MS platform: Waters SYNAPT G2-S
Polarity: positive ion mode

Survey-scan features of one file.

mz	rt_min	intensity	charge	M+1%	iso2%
180.978	0.12	2.2e2	-	-	-
230.246	0.14	2.2e2	-	-	-
398.979	0.14	1.3e2	-	-	-
722.502	0.14	1.2e2	-	-	-
286.044	0.16	3.1e2	-	-	-
258.996	0.17	1.5e2	-	-	-
188.175	0.19	1.9e2	-	-	-
836.244	0.19	1.6e2	-	-	-
388.392	0.21	3.3e2	-	-	-
301.018	0.21	2.0e2	-	-	-
681.994	0.21	1.4e2	-	-	-
834.229	0.23	4.3e2	-	-	-
693.183	0.23	2.2e2	-	-	-
287.039	0.23	1.8e2	-	-	-
143.040	0.23	1.7e2	-	-	-
753.240	0.23	1.5e2	-	-	-
658.508	0.24	1.4e2	-	-	-
266.032	0.26	1.2e2	-	-	-
348.322	0.28	2.7e2	-	-	-
413.263	0.28	1.7e2	-	-	-
753.234	0.31	2.1e2	-	-	-
780.243	0.31	1.8e2	-	-	-
327.079	0.31	1.2e2	-	-	-
429.237	0.32	1.6e2	-	-	-
376.356	0.32	1.5e2	-	-	-
284.044	0.32	1.3e2	-	-	-
731.130	0.32	1.2e2	-	-	-
179.036	0.32	1.2e2	-	-	-
799.237	0.34	3.4e2	-	-	-
269.302	0.34	1.6e2	-	-	-
312.361	0.34	1.4e2	-	-	-
488.508	0.34	1.4e2	-	-	-
230.140	0.36	4.5e2	-	-	-
681.490	0.36	1.3e2	-	-	-
261.131	0.36	1.3e2	-	-	-
141.051	0.36	1.3e2	-	-	-
550.627	0.37	4.4e2	-	-	-
243.020	0.37	1.4e2	-	-	-
611.188	0.39	2.7e2	-	-	-
280.095	0.39	2.5e2	-	-	-
694.183	0.39	2.1e2	-	-	-
346.344	0.39	1.3e2	-	-	-
139.915	0.39	1.2e2	-	-	-
241.270	0.41	2.2e2	-	-	-
536.161	0.41	1.9e2	-	-	-
420.968	0.41	1.8e2	-	-	-
308.015	0.41	1.6e2	-	-	-
177.111	0.41	1.2e2	-	-	-
324.988	0.41	1.2e2	-	-	-
779.147	0.43	2.1e2	-	-	-
759.206	0.43	2.1e2	-	-	-
281.052	0.43	2.0e2	-	-	-
170.082	0.43	1.4e2	-	-	-
149.024	0.44	2.4e2	-	-	-
279.279	0.44	1.2e2	-	-	-
546.399	0.44	1.2e2	-	-	-
687.207	0.48	2.6e2	-	-	-
271.168	0.48	1.9e2	-	-	-
762.217	0.49	2.7e2	-	-	-
802.245	0.49	2.2e2	-	-	-
389.398	0.49	2.0e2	-	-	-
266.037	0.49	1.8e2	-	-	-
326.375	0.51	2.8e2	-	-	-
760.231	0.51	2.7e2	-	-	-
761.226	0.51	2.1e2	-	-	-
359.240	0.51	2.0e2	-	-	-
158.013	0.53	3.9e2	-	-	-
171.151	0.53	1.8e2	-	-	-
103.006	0.53	1.3e2	-	-	-
189.113	0.53	1.2e2	-	-	-
687.199	0.55	3.0e2	-	-	-
286.042	0.55	1.7e2	-	-	-
487.504	0.57	4.1e2	-	-	-
663.450	0.57	4.0e2	-	-	-
801.237	0.57	3.1e2	-	-	-
143.039	0.57	2.2e2	-	-	-
688.193	0.57	2.2e2	-	-	-
301.017	0.57	1.5e2	-	-	-
145.102	0.59	4.0e2	-	-	-
107.086	0.59	3.7e2	-	-	-
241.272	0.59	3.3e2	-	-	-
686.188	0.59	3.0e2	-	-	-
175.148	0.59	2.5e2	-	-	-
177.127	0.59	2.2e2	-	-	-
413.265	0.59	2.0e2	-	-	-
195.121	0.59	1.4e2	-	-	-
102.009	0.59	1.2e2	-	-	-
119.085	0.61	3.3e2	-	-	-
317.211	0.61	3.0e2	-	-	-
109.064	0.61	2.8e2	-	-	-
215.142	0.61	2.8e2	-	-	-
133.102	0.61	2.5e2	-	-	-
388.388	0.61	2.4e2	-	-	-
125.096	0.61	2.1e2	-	-	-
123.080	0.61	2.0e2	-	-	-
614.477	0.61	1.9e2	-	-	-
207.139	0.61	1.6e2	-	-	-
331.190	0.61	1.4e2	-	-	-
375.212	0.63	4.0e2	-	-	-
833.250	0.63	3.2e2	-	-	-
359.237	0.63	2.8e2	-	-	-
149.096	0.63	2.6e2	-	-	-
131.086	0.63	2.0e2	-	-	-
367.194	0.63	2.0e2	-	-	-
171.117	0.63	1.7e2	-	-	-
153.091	0.63	1.6e2	-	-	-
111.081	0.63	1.4e2	-	-	-
141.069	0.63	1.4e2	-	-	-
267.156	0.63	1.2e2	-	-	-
391.206	0.64	2.8e2	-	-	-
231.137	0.64	2.6e2	-	-	-
249.147	0.64	2.4e2	-	-	-
175.132	0.64	2.3e2	-	-	-
283.134	0.64	2.1e2	-	-	-
451.248	0.64	2.0e2	-	-	-
135.080	0.64	2.0e2	-	-	-
193.122	0.64	1.9e2	-	-	-
118.064	0.64	1.8e2	-	-	-
183.102	0.66	3.8e2	-	-	-
105.070	0.66	3.8e2	-	-	-
407.179	0.66	3.6e2	-	-	-
351.195	0.66	2.8e2	-	-	-
273.165	0.66	2.6e2	-	-	-
175.111	0.66	2.6e2	-	-	-
301.019	0.68	1.5e2	-	-	-
715.153	0.68	1.4e2	-	-	-
323.126	0.69	4.3e2	-	-	-
760.225	0.71	2.4e2	-	-	-
199.181	0.73	4.3e2	-	-	-
213.112	0.73	2.8e2	-	-	-
310.199	0.73	2.1e2	-	-	-
231.125	0.73	2.1e2	-	-	-
173.078	0.73	1.7e2	-	-	-
228.009	0.73	1.3e2	-	-	-
158.011	0.75	3.7e2	-	-	-
247.166	0.75	2.0e2	-	-	-
480.975	0.75	1.8e2	-	-	-
144.102	0.75	1.4e2	-	-	-
165.113	0.76	4.1e2	-	-	-
262.982	0.76	4.0e2	-	-	-
129.102	0.76	2.7e2	-	-	-
420.967	0.76	2.7e2	-	-	-
198.160	0.76	2.4e2	-	-	-
404.989	0.76	2.4e2	-	-	-
198.975	0.76	2.2e2	-	-	-
214.953	0.76	2.0e2	-	-	-
284.047	0.76	2.0e2	-	-	-
360.956	0.76	1.9e2	-	-	-
189.113	0.76	1.8e2	-	-	-
194.117	0.76	1.8e2	-	-	-
266.036	0.76	1.8e2	-	-	-
170.082	0.76	1.3e2	-	-	-
247.003	0.78	4.4e2	-	-	-
180.976	0.78	3.8e2	-	-	-
382.997	0.78	3.6e2	-	-	-
188.174	0.78	3.2e2	-	-	-
344.983	0.78	2.7e2	-	-	-
243.018	0.78	2.3e2	-	-	-
207.125	0.78	2.3e2	-	-	-
226.108	0.78	2.0e2	-	-	-
148.087	0.78	1.9e2	-	-	-
165.051	0.78	1.8e2	-	-	-
278.952	0.80	2.6e2	-	-	-
129.139	0.80	2.3e2	-	-	-
103.006	0.81	2.0e2	-	-	-
182.999	0.81	1.6e2	-	-	-
225.158	0.81	1.3e2	-	-	-
297.143	0.84	1.5e2	-	-	-
170.066	0.84	1.2e2	-	-	-
663.451	0.88	1.3e2	-	-	-
156.066	0.91	1.4e2	-	-	-
658.512	0.91	1.3e2	-	-	-
322.992	0.93	3.9e2	-	-	-
242.283	0.93	1.7e2	-	-	-
614.479	0.93	1.6e2	-	-	-
693.183	0.93	1.5e2	-	-	-
149.022	0.95	1.7e2	-	-	-
139.915	0.96	1.5e2	-	-	-
837.238	0.96	1.3e2	-	-	-
799.240	0.98	3.3e2	-	-	-
280.096	0.98	2.6e2	-	-	-
611.186	0.98	1.9e2	-	-	-
258.995	0.98	1.3e2	-	-	-
762.220	1.00	1.2e2	-	-	-
112.896	1.00	1.2e2	-	-	-
354.284	1.01	3.6e2	-	-	-
175.132	1.01	2.5e2	-	-	-
399.249	1.01	1.9e2	-	-	-
801.235	1.01	1.9e2	-	-	-
537.160	1.01	1.4e2	-	-	-
593.942	1.01	1.3e2	-	-	-
610.175	1.05	4.0e2	-	-	-
203.062	1.05	1.7e2	-	-	-
148.087	1.05	1.6e2	-	-	-
273.169	1.07	1.7e2	-	-	-
194.119	1.07	1.3e2	-	-	-
570.593	1.08	2.0e2	-	-	-
681.493	1.08	1.6e2	-	-	-
715.164	1.08	1.3e2	1	56	-
753.238	1.11	1.5e2	-	-	-
125.019	1.13	2.2e2	-	-	-
402.405	1.13	2.2e2	-	-	-
721.504	1.13	1.9e2	-	-	-
127.026	1.13	1.4e2	-	-	-
659.478	1.13	1.4e2	-	-	-
693.174	1.15	3.4e2	-	-	-
542.565	1.15	1.9e2	-	-	-
215.126	1.15	1.8e2	-	-	-
189.112	1.15	1.4e2	-	-	-
800.250	1.16	4.0e2	-	-	-
133.063	1.16	3.9e2	-	-	-
516.544	1.16	2.1e2	-	-	-
214.953	1.16	1.9e2	-	-	-
688.200	1.16	1.7e2	-	-	-
663.456	1.16	1.4e2	-	-	-
230.139	1.18	3.0e2	-	-	-
753.223	1.18	2.0e2	-	-	-
198.975	1.18	1.9e2	-	-	-
731.132	1.18	1.8e2	-	-	-
100.024	1.18	1.4e2	-	-	-
703.499	1.18	1.4e2	-	-	-
338.967	1.20	3.8e2	-	-	-
389.398	1.20	2.8e2	-	-	-
102.968	1.20	2.4e2	-	-	-
284.044	1.20	1.8e2	-	-	-
287.044	1.20	1.8e2	-	-	-
399.243	1.20	1.4e2	-	-	-
307.014	1.21	3.7e2	-	-	-
143.019	1.21	2.5e2	-	-	-
169.133	1.21	2.5e2	-	-	-
460.477	1.21	2.4e2	-	-	-
686.184	1.21	2.2e2	-	-	-
301.019	1.21	1.9e2	-	-	-
170.131	1.21	1.8e2	-	-	-
801.243	1.23	2.9e2	-	-	-
612.178	1.23	2.5e2	-	-	-
382.997	1.23	2.5e2	-	-	-
310.198	1.23	1.3e2	-	-	-
170.128	1.25	3.2e2	-	-	-
227.004	1.25	2.8e2	-	-	-
763.218	1.25	1.8e2	-	-	-
271.166	1.25	1.8e2	-	-	-
242.282	1.25	1.6e2	-	-	-
368.423	1.27	3.0e2	-	-	-
374.339	1.27	2.5e2	-	-	-
173.079	1.27	2.1e2	-	-	-
323.989	1.27	1.9e2	-	-	-
174.090	1.27	1.4e2	-	-	-
333.004	1.27	1.4e2	-	-	-
160.045	1.27	1.4e2	-	-	-
332.965	1.27	1.4e2	-	-	-
459.466	1.28	3.5e2	-	-	-
127.000	1.28	1.9e2	-	-	-
310.203	1.28	1.7e2	-	-	-
262.978	1.30	2.9e2	-	-	-
287.040	1.30	2.2e2	-	-	-
243.018	1.30	1.8e2	-	-	-
659.978	1.30	1.7e2	-	-	-
376.353	1.30	1.7e2	-	-	-
207.124	1.30	1.6e2	-	-	-
182.999	1.30	1.4e2	-	-	-
227.008	1.32	3.6e2	-	-	-
230.246	1.32	3.4e2	-	-	-
213.113	1.32	1.7e2	-	-	-
402.410	1.32	1.7e2	-	-	-
779.147	1.32	1.4e2	-	-	-
254.141	1.32	1.2e2	-	-	-
307.011	1.33	4.3e2	-	-	-
800.242	1.33	3.7e2	-	-	-
312.362	1.33	2.3e2	-	-	-
149.024	1.33	2.3e2	-	-	-
687.206	1.33	2.2e2	-	-	-
266.036	1.33	2.1e2	-	-	-
209.153	1.33	1.3e2	-	-	-
354.279	1.33	1.2e2	-	-	-
260.956	1.33	1.2e2	-	-	-
262.981	1.35	4.4e2	-	-	-
346.309	1.35	4.0e2	-	-	-
832.248	1.35	3.6e2	-	-	-
551.630	1.35	3.1e2	1	30	-
344.984	1.35	2.6e2	-	-	-
273.166	1.35	2.0e2	-	-	-
663.447	1.35	1.9e2	-	-	-
752.224	1.35	1.9e2	-	-	-
126.055	1.35	1.8e2	-	-	-
363.371	1.35	1.4e2	-	-	-
167.154	1.35	1.3e2	-	-	-
355.289	1.35	1.2e2	-	-	-
101.020	1.38	2.9e2	-	-	-
116.986	1.38	2.2e2	-	-	-
383.001	1.38	2.0e2	-	-	-
398.975	1.38	1.7e2	-	-	-
332.958	1.38	1.6e2	-	-	-
194.116	1.38	1.6e2	-	-	-
126.030	1.38	1.4e2	-	-	-
333.010	1.38	1.4e2	-	-	-
705.123	1.38	1.3e2	-	-	-
269.302	1.40	2.1e2	-	-	-
413.265	1.40	1.9e2	-	-	-
302.019	1.40	1.2e2	-	-	-
138.091	1.40	1.2e2	-	-	-
348.324	1.41	3.6e2	1	37	-
338.964	1.41	3.0e2	-	-	-
247.003	1.41	2.9e2	-	-	-
375.217	1.41	2.4e2	-	-	-
278.952	1.41	2.0e2	-	-	-
751.217	1.41	1.9e2	-	-	-
753.204	1.41	1.8e2	-	-	-
125.107	1.41	1.6e2	-	-	-
570.591	1.41	1.3e2	-	-	-
165.114	1.43	2.8e2	-	-	-
107.061	1.43	1.8e2	-	-	-
542.561	1.43	1.2e2	-	-	-
148.087	1.43	1.2e2	-	-	-
247.168	1.45	1.4e2	-	-	-
404.991	1.47	2.7e2	-	-	-
536.164	1.47	2.3e2	1	42	-
725.513	1.47	1.3e2	-	-	-
694.178	1.48	1.9e2	-	-	-
279.278	1.48	1.7e2	-	-	-
286.041	1.50	3.3e2	-	-	-
360.959	1.50	1.5e2	-	-	-
423.196	1.50	1.4e2	-	-	-
711.219	1.52	1.5e2	-	-	-
125.020	1.53	2.9e2	-	-	-
526.427	1.53	2.1e2	-	-	-
836.228	1.53	1.3e2	-	-	-
112.895	1.53	1.2e2	-	-	-
802.240	1.55	2.3e2	-	-	-
420.970	1.55	1.6e2	-	-	-
681.489	1.55	1.5e2	-	-	-
209.174	1.55	1.5e2	-	-	-
537.159	1.55	1.3e2	-	-	-
144.101	1.55	1.3e2	-	-	-
161.041	1.55	1.2e2	-	-	-
173.078	1.59	1.7e2	-	-	-
280.097	1.59	1.6e2	-	-	-
281.052	1.59	1.3e2	-	-	-
762.206	1.60	1.9e2	-	-	-
399.248	1.60	1.8e2	-	-	-
522.598	1.60	1.6e2	-	-	-
286.046	1.60	1.2e2	-	-	-
761.217	1.62	3.8e2	1	63	-
799.250	1.62	3.5e2	-	-	-
189.112	1.62	1.6e2	-	-	-
613.177	1.62	1.3e2	-	-	-
112.113	1.62	1.3e2	-	-	-
158.012	1.65	4.5e2	-	-	-
182.190	1.65	4.0e2	-	-	-
308.014	1.65	2.5e2	-	-	-
213.114	1.65	2.2e2	-	-	-
355.286	1.65	1.3e2	-	-	-
389.013	1.65	1.3e2	-	-	-
332.914	1.65	1.2e2	-	-	-
262.977	1.67	3.7e2	-	-	-
307.010	1.67	3.5e2	-	-	-
129.102	1.67	2.8e2	-	-	-
149.024	1.67	2.6e2	-	-	-
143.038	1.67	2.5e2	-	-	-
165.050	1.67	2.2e2	-	-	-
301.017	1.67	1.9e2	-	-	-
802.237	1.67	1.8e2	-	-	-
312.360	1.67	1.4e2	-	-	-
611.187	1.67	1.3e2	-	-	-
338.968	1.68	2.6e2	-	-	-
226.012	1.68	2.6e2	-	-	-
207.123	1.68	1.8e2	-	-	-
322.987	1.70	3.4e2	-	-	-
284.045	1.70	2.3e2	-	-	-
382.994	1.70	2.2e2	-	-	-
615.450	1.70	2.0e2	-	-	-
398.975	1.70	1.6e2	-	-	-
271.165	1.72	2.8e2	-	-	-
537.163	1.72	1.7e2	-	-	-
269.301	1.72	1.6e2	-	-	-
324.988	1.72	1.5e2	-	-	-
612.172	1.73	2.3e2	-	-	-
174.090	1.73	1.8e2	-	-	-
460.478	1.73	1.8e2	-	-	-
203.063	1.73	1.7e2	-	-	-
116.986	1.73	1.3e2	-	-	-
550.627	1.75	4.1e2	-	-	-
687.196	1.75	3.5e2	-	-	-
710.214	1.75	3.1e2	-	-	-
399.250	1.75	2.6e2	-	-	-
802.245	1.75	2.2e2	-	-	-
165.111	1.75	1.8e2	-	-	-
148.086	1.75	1.7e2	-	-	-
161.040	1.75	1.3e2	-	-	-
693.177	1.77	3.5e2	-	-	-
570.596	1.77	1.5e2	-	-	-
156.066	1.77	1.3e2	-	-	-
230.139	1.79	3.6e2	-	-	-
171.149	1.79	3.3e2	-	-	-
703.500	1.79	1.6e2	-	-	-
286.338	1.79	1.3e2	-	-	-
512.413	1.79	1.3e2	-	-	-
799.243	1.80	4.4e2	1	41	53
133.064	1.80	3.7e2	-	-	-
348.324	1.80	2.5e2	-	-	-
